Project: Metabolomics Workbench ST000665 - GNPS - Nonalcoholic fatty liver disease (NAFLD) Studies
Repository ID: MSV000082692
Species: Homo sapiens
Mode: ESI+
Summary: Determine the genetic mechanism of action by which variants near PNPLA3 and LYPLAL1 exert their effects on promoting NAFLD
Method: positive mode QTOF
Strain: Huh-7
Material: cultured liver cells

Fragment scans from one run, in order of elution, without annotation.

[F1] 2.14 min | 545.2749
>25%: 217.0177
5-25%: 351.2478, 545.2801

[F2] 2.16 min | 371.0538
>25%: 116.9667, 195.0361, 371.0547
5-25%: 59.0629, 266.9990, 268.2635, 268.9516, 329.0072, 336.3267, 355.0793

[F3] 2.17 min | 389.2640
>25%: 116.9680, 195.0361
5-25%: 371.0545
<5%: 134.9785

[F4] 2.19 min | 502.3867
>25%: 100.1127, 441.9956, 502.3835
5-25%: 361.2709, 367.1826, 368.1965, 382.1960, 405.3560, 459.2484, 485.2803

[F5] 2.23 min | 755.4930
>25%: 293.1789, 427.2354, 695.4586, 755.4921
5-25%: 367.2152, 425.2658, 426.2717, 603.4328, 621.4277, 635.4204

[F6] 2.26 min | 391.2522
>25%: 149.0218
5-25%: 148.9917, 150.0270, 166.9999, 167.0341, 195.0447, 196.0408, 197.0353, 279.1634, 391.2534

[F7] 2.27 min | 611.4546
>25%: 295.1945, 551.4324
5-25%: 313.2047, 355.2154, 611.4605
<5%: 569.4445

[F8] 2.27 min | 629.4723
>25%: 301.2100, 351.2500, 629.4671
5-25%: 351.2224, 373.2334

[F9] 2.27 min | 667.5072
>25%: 339.2477, 351.2495
5-25%: 217.0168, 411.0344, 566.4088, 607.4628, 667.5001

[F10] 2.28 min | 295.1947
>25%: 295.1949
5-25%: 116.9672, 195.0351, 196.0387, 237.0834
<5%: 56.9668, 71.9523, 117.9706, 193.1269, 197.0917

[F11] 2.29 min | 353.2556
>25%: 353.2563
5-25%: 146.8720, 232.9838, 250.9927, 293.0045, 295.1927, 313.2001, 336.2966
<5%: 293.0348, 311.0131

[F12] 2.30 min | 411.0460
>25%: 217.0184
5-25%: 310.1704, 351.2286, 411.0468

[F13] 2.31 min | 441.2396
>25%: 345.2122, 441.2396
5-25%: 247.2231, 280.2167, 321.2138, 339.2232, 363.2311, 383.3134, 405.2073, 423.3730

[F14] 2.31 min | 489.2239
>25%: 232.9830, 294.9951, 489.2206
5-25%: 148.8916, 195.0377, 250.9909, 385.2067, 429.2214, 430.2029
<5%: 146.8722

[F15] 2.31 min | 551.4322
>25%: 295.1946, 551.4366
5-25%: 313.2063, 413.3275, 491.2248

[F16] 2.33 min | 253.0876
>25%: 59.0625, 116.9678, 195.0358
5-25%: 134.9787, 253.0879

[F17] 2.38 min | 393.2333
>25%: 149.0244, 333.2091, 376.2604, 393.2385
5-25%: 195.0331, 209.1335, 217.0173, 302.1819, 306.9279, 335.2968

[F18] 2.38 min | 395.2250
>25%: 395.2279
5-25%: 201.0443, 219.0635
<5%: 98.9754, 140.9827, 196.1268, 259.0994, 335.1500, 335.2527, 378.3401

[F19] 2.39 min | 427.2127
>25%: 427.2149
5-25%: 232.9859, 293.1830, 324.3271, 367.2014
<5%: 217.0189, 233.0072, 345.2179, 367.2258, 367.2880

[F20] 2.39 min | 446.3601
>25%: 345.2107
5-25%: 363.2230, 383.3333, 405.2247, 411.3241, 446.3590

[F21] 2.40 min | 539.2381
>25%: 539.2359
5-25%: 232.9840, 345.2129, 479.1823, 479.2068
<5%: 184.9733, 250.9947, 377.2633, 419.1469, 537.5063

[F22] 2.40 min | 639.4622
>25%: 345.2099, 639.4641
5-25%: 322.2160, 333.2113, 333.2212, 351.2262, 445.2524, 579.4576
<5%: 621.5173

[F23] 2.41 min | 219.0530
>25%: 98.9759, 158.9960, 159.0320
5-25%: 54.9886, 177.0395, 201.0432, 203.1428
<5%: 56.9661

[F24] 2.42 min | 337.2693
>25%: 279.0937, 337.2718
5-25%: 59.0618, 143.1200, 201.0467, 277.0265, 279.1105, 319.1549, 335.1695
<5%: 81.0719

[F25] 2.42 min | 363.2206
>25%: 322.2125, 322.2668, 345.2104
5-25%: 198.9007, 217.0184, 305.2334, 321.2043, 339.4130, 340.2181, 345.2859

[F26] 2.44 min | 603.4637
>25%: 321.2098, 603.4643
5-25%: 339.2202

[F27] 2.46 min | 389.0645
>25%: 116.9677, 195.0358
5-25%: 371.0560
<5%: 389.0661

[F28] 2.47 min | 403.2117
>25%: 321.2080, 343.1985
5-25%: 339.2189, 343.2147, 362.2407, 372.9554, 380.2448

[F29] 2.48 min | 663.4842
>25%: 321.2100, 603.4639
5-25%: 339.2208, 381.2316, 663.4824

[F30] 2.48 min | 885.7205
>25%: 321.2095, 603.4634
5-25%: 339.2201, 885.7142

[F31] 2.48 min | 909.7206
>25%: 345.2099, 627.4637
5-25%: 321.2134, 363.2182, 626.4424, 626.4778, 627.3166, 716.9268, 768.4313, 849.5723

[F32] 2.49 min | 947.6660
>25%: 947.6646
5-25%: 321.2094, 322.2169, 603.4611, 604.4611, 605.4735, 664.4924, 664.5203, 665.4891, 887.7225

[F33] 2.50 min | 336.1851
>25%: 336.1860
5-25%: 195.0356, 334.1646
<5%: 206.0871, 208.1004, 236.0557, 249.0694, 294.9420, 294.9947, 334.1822

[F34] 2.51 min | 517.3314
>25%: 195.0358, 235.0770, 459.2802, 517.3356
5-25%: 116.9685, 177.0254, 476.2237

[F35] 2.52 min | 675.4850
>25%: 319.1945, 675.4799
5-25%: 393.2257
<5%: 184.0746, 321.2049, 337.2066, 393.0394, 534.3058, 534.3933, 615.4688

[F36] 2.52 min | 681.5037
>25%: 327.2277, 377.2670, 399.1881, 681.4983
<5%: 184.0737, 417.2003

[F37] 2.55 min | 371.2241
>25%: 371.2266
5-25%: 195.0367, 268.2644
<5%: 59.0622, 110.9769, 116.9693, 268.9478, 311.0027, 329.0247, 353.0475

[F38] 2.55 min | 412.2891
>25%: 217.0168, 218.0213, 376.3185, 412.2950
5-25%: 59.0620, 100.1126, 371.2285
<5%: 221.0466, 327.2241

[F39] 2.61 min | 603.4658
>25%: 321.2106, 603.4650
5-25%: 339.2211

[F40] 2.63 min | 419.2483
>25%: 359.2254
5-25%: 117.0700, 149.0246, 337.1924, 366.3274, 384.3339, 419.2545

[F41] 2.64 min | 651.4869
>25%: 651.4803
5-25%: 295.1942, 321.2086
<5%: 184.0726, 185.0773, 313.2043, 339.2212, 369.2322, 591.4675, 633.4841

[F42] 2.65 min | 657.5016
>25%: 327.2279, 584.2496, 640.3121
5-25%: 525.1802, 528.1901, 581.2467, 583.2481, 657.5018
<5%: 537.2156, 639.3155

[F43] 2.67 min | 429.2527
>25%: 295.1938, 429.2523
5-25%: 309.2091, 313.2069, 369.2308

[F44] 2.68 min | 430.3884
>25%: 100.1129, 296.1970, 430.3869
5-25%: 295.1945, 309.2107, 310.2137, 311.3001, 314.2107, 370.2352, 371.2240

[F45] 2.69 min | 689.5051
>25%: 359.2249, 689.4965
5-25%: 347.2290, 629.4766
<5%: 365.2331, 377.2374, 525.2282, 629.1782, 659.2837

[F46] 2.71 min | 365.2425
>25%: 116.9670, 121.1048, 195.0341, 305.2140, 305.2558, 347.2288, 348.3173
5-25%: 133.1043, 149.0258, 151.1022

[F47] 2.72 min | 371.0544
>25%: 116.9683, 195.0366, 371.0521
5-25%: 59.0626, 134.9769, 268.9534, 286.9655, 329.0048, 336.3313, 353.0345

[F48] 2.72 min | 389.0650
>25%: 116.9686, 195.0361
5-25%: 371.0534, 389.0628

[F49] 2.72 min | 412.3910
>25%: 59.0625, 100.1119, 217.0186, 218.0215, 353.2646, 412.3885
5-25%: 218.2138, 232.9794, 293.0110, 395.3081

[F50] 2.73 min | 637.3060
>25%: 581.2416, 637.3040
5-25%: 393.0850, 525.1804
<5%: 337.0240, 469.1188

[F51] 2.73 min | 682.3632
>25%: 682.3604
5-25%: 581.2439, 637.3070
<5%: 184.0724, 337.0240, 351.1856, 393.0945, 469.1170, 525.1746, 637.2818

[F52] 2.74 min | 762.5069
>25%: 432.2244, 762.5023
5-25%: 295.1960, 353.2638, 441.9771, 700.5004
<5%: 184.0736, 369.2332, 699.4835, 699.5138

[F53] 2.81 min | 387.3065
>25%: 387.3101
5-25%: 195.0352, 313.2752, 327.0730, 327.2249, 328.0774, 369.0518
<5%: 116.9727, 278.2536, 352.2805

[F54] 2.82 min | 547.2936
>25%: 217.0176, 353.2432, 547.2886
5-25%: 238.9994, 427.0138, 487.0245

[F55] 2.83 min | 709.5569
>25%: 353.2657, 379.2824
5-25%: 709.5524

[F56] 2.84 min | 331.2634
>25%: 239.2353, 313.2739
5-25%: 57.0722, 71.0883, 81.0744, 95.0844, 149.0219, 150.0263, 257.2464, 273.0131

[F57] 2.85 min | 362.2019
>25%: 327.2857, 362.1979
5-25%: 81.0728, 164.0739, 222.0417, 344.3037, 345.2406, 345.2812, 345.2957, 345.3104

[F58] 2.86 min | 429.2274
>25%: 429.2325
5-25%: 195.0358, 295.1964, 369.2158, 371.0513
<5%: 195.0556, 313.2119, 328.9966, 347.2307, 387.2226

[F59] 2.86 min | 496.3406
>25%: 355.3180, 496.3374
5-25%: 133.0868, 184.0766, 283.1743, 283.1894, 324.3337, 478.3245, 479.3722, 479.3970

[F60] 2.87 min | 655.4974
>25%: 347.2239, 638.3119, 655.4937
5-25%: 365.2388, 582.2430
<5%: 526.1822

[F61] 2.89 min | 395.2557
>25%: 201.0441, 321.2098, 335.2244, 395.2521
5-25%: 140.9840, 195.0355, 219.0529, 321.2362, 339.2193, 353.2377

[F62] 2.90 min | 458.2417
>25%: 321.2096, 398.2430, 458.2433
5-25%: 100.1143, 339.2195, 395.2458, 397.2553
<5%: 101.1145, 324.2273, 395.2781

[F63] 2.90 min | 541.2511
>25%: 541.2554
5-25%: 148.8847, 195.0398, 232.9816, 251.0001, 328.2000, 347.2212, 379.2773, 379.2944
<5%: 184.9963

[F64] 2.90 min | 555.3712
>25%: 122.0713, 434.3091, 555.3677
5-25%: 282.0470, 355.0671, 356.0667, 371.0923, 372.1014, 495.2249, 497.2773

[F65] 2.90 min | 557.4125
>25%: 201.0436, 363.3142, 557.4085
5-25%: 122.0720, 177.1123, 363.2973, 374.0942, 436.3074, 548.8971, 548.9161

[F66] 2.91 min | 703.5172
>25%: 347.2262, 703.5204
5-25%: 184.0713, 321.2073, 395.2468
<5%: 321.2273, 365.2353, 395.0747, 562.4108, 643.4735

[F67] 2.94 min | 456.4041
>25%: 100.1127, 321.2107, 322.2137, 456.4029
5-25%: 336.2311, 340.2249, 396.2494, 397.2464, 421.2663
<5%: 83.0863

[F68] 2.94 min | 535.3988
>25%: 195.0392, 239.0011, 535.4029
5-25%: 89.0631, 133.0847, 363.3411, 398.0508, 414.9493, 475.3042, 526.8861

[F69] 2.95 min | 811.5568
>25%: 321.2108, 455.2678, 811.5603
5-25%: 339.2202, 395.2466, 659.4912, 751.5412

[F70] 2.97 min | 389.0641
>25%: 116.9679, 195.0357
5-25%: 371.0542, 389.0656
<5%: 134.9785

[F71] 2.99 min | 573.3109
>25%: 217.0179, 573.3132
5-25%: 195.0353, 379.2813

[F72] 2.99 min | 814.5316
>25%: 458.2429, 814.5312
5-25%: 321.2094, 395.2459, 752.5375
<5%: 184.0753, 339.2189, 655.4835, 796.5101

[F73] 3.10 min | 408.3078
>25%: 221.1758, 250.1781, 266.1719, 408.3080
5-25%: 81.0196, 149.0242, 178.1203, 206.1509, 362.3031, 406.2916

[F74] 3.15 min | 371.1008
>25%: 116.9677, 195.0347
5-25%: 59.0626, 266.9956, 268.2643, 268.9502, 310.9977, 329.0064, 355.0692, 371.0965

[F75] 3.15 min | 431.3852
>25%: 195.0368, 237.0830, 373.2416, 431.3860
5-25%: 116.9686, 173.1317, 228.1988, 244.1899, 312.2989

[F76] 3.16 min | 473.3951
>25%: 88.0767, 195.0352, 279.0962, 473.3963
5-25%: 116.9675, 201.0430, 237.0806, 279.1544, 413.0486, 413.2588

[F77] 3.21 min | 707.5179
>25%: 327.2915, 328.2928, 345.2993, 346.3038, 362.3283, 363.3296, 373.2413
5-25%: 253.2523, 363.2840, 423.2592

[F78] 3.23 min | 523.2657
>25%: 217.0194, 239.0003, 523.2712
5-25%: 184.0729, 195.0359, 329.2436, 405.2263, 463.2487
<5%: 403.2179, 505.3597

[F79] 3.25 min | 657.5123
>25%: 373.2417, 657.5144
5-25%: 367.2798, 373.2917, 391.2542

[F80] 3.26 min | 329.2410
>25%: 329.2420
<5%: 59.0628, 95.0844, 98.9857, 174.9885, 269.1893, 294.2142, 311.3050, 312.2988, 312.3177

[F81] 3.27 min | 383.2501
>25%: 323.2249
5-25%: 291.2707, 341.2361, 383.2516

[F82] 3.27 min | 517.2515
>25%: 517.2549
5-25%: 232.9829, 250.9948, 397.2297
<5%: 148.8902, 195.0398, 323.2196, 387.3122, 457.1844, 457.2629

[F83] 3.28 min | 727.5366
>25%: 667.5191
5-25%: 309.2105, 323.2283, 383.2492, 443.2665, 607.4971

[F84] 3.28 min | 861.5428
>25%: 503.2384, 517.2541, 577.2739, 861.5440
5-25%: 232.9844, 325.0292, 535.2696, 801.5234

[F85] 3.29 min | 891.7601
>25%: 323.2248, 547.3378, 607.5047, 891.7644
5-25%: 547.1666, 547.4043, 607.4746, 769.4888, 787.4711, 831.5471

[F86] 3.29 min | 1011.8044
>25%: 667.5173, 1011.8041
5-25%: 727.5359, 951.7879

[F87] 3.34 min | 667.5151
>25%: 323.2280, 667.5210
5-25%: 195.0337, 309.2108, 327.2203, 341.2372, 473.1081, 607.2462, 607.5002
<5%: 323.1105

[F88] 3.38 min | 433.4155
>25%: 100.1129, 195.0354, 373.2415, 433.4135
5-25%: 83.0871, 116.9700, 217.0219, 239.0891, 389.2353, 416.2562

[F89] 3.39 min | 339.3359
>25%: 310.3114
5-25%: 219.0174, 256.9598, 282.2830, 339.3317
<5%: 98.9739, 158.9942, 219.0482, 279.0837

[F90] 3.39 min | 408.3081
>25%: 221.1741, 250.1789, 266.1717, 349.2412, 408.3056
5-25%: 81.0194, 149.0238, 178.1208, 206.1517, 362.3022

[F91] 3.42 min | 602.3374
>25%: 195.0358, 217.0178, 250.1767, 408.3076, 543.2688, 602.3320
5-25%: 221.1738, 266.1771, 464.2911, 544.2811

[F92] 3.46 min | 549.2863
>25%: 217.0176, 238.9989, 355.2559, 549.2863
5-25%: 195.0332, 349.2411, 355.3757, 427.0078, 489.2170, 489.2652

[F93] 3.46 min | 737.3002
>25%: 427.0114, 737.2994
5-25%: 232.9853, 324.9048, 445.0212

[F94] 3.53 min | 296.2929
>25%: 149.0233, 296.2962
5-25%: 116.9675, 166.0100, 195.0374, 196.0383, 197.0412, 238.0867, 240.0840, 279.1613

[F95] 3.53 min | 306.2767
>25%: 113.0597, 306.2779
5-25%: 73.0664, 171.1358, 289.1270
<5%: 69.0354, 115.0659, 195.0367, 289.1462, 289.2713

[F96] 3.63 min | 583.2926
>25%: 195.0355, 371.0544
5-25%: 116.9681, 389.0645, 565.0906

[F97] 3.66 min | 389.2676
>25%: 116.9681, 195.0361
5-25%: 149.0231, 371.0544
<5%: 134.9783

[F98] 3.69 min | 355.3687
>25%: 310.3061, 310.3219, 338.3356, 355.3638
5-25%: 59.0626, 103.0725, 175.1339, 266.9983, 337.3566, 337.3734

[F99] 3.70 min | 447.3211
>25%: 59.0628, 195.0357, 253.0894, 447.3197
5-25%: 116.9661, 371.0597, 389.0739
<5%: 134.9754, 412.3594, 429.0831

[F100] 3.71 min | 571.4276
>25%: 195.0358, 562.9183, 571.4291
5-25%: 89.0604, 133.0858, 177.1117
<5%: 116.9672, 221.1413, 309.1947, 372.2393

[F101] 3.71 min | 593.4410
>25%: 533.2461, 593.4377
5-25%: 89.0603, 195.0378, 217.0167, 284.2942, 399.2237, 399.2522, 534.2462, 584.9327

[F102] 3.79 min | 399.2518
>25%: 338.9670, 399.2489
5-25%: 175.0129, 199.0707, 256.9620, 296.2976, 299.1623, 301.1418, 382.2372, 382.2814

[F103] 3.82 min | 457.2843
>25%: 345.1607, 401.2214, 457.2864
5-25%: 232.9795, 289.0968, 323.2243, 341.2396, 396.9861
<5%: 323.2470, 372.1790

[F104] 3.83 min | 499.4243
>25%: 59.0622, 499.4223
<5%: 101.1137, 195.0398, 482.2765, 482.3447

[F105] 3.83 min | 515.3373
>25%: 515.3373
5-25%: 59.0617
<5%: 237.0822, 321.3259, 462.2450

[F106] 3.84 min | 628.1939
>25%: 223.0625, 355.0710, 371.1011, 445.1151, 628.1872
5-25%: 266.9993, 281.0491, 297.0887, 341.0208, 429.0907

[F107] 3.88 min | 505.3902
>25%: 195.0379, 496.8810, 505.3904
5-25%: 89.0600, 177.1062, 311.1127, 341.3556, 362.2272, 429.3695, 445.2784

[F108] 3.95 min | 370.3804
>25%: 59.0623, 370.3838
5-25%: 311.2877, 328.0766, 353.3099, 353.3404

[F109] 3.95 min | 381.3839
>25%: 260.9589, 321.2125, 348.3248, 381.3791
5-25%: 110.0600, 172.9390, 214.9942, 238.9979, 319.3039, 321.0047

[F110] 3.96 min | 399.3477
>25%: 312.3247, 338.9638
5-25%: 256.9727, 296.2940, 299.1541, 299.1724, 381.2943, 381.3273, 381.3385, 381.3595

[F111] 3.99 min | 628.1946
>25%: 355.0693, 371.1011, 445.1202, 628.1899
5-25%: 223.0633, 266.9984, 281.0504, 297.0821, 341.0186, 429.0865

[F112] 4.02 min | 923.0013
>25%: 274.0887, 292.1002, 366.1370, 520.4949, 657.2103, 657.2437, 682.5651, 905.9827, 914.4915
5-25%: 658.2366

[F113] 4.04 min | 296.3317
>25%: 149.0231, 296.3301
5-25%: 116.9672, 166.0076, 195.0340, 196.0376, 238.0912, 240.0833, 279.1651
<5%: 121.0255

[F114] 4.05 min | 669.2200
>25%: 279.0912, 669.2196
5-25%: 59.0625
<5%: 413.2679, 504.8832, 521.2424, 548.9615, 573.2443, 609.2980, 625.2243

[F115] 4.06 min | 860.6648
>25%: 860.6641
5-25%: 184.0734, 842.5861
<5%: 133.0849, 341.3103, 490.3680, 639.4931, 824.5757, 842.5087, 843.6379

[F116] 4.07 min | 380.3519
>25%: 380.3516
5-25%: 89.0625, 149.0227, 195.0418, 195.1219, 231.9115, 251.0450, 259.9389, 338.9627, 363.2971

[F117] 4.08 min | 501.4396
>25%: 59.0627, 111.0922, 149.0222, 501.4456
5-25%: 381.2387, 441.3074, 441.3290
<5%: 446.3814, 466.3639, 484.3518

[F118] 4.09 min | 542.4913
>25%: 100.1121, 507.3321, 542.4871
5-25%: 133.0916, 225.0079, 235.0255, 243.0172, 253.0350, 329.2009, 525.3781
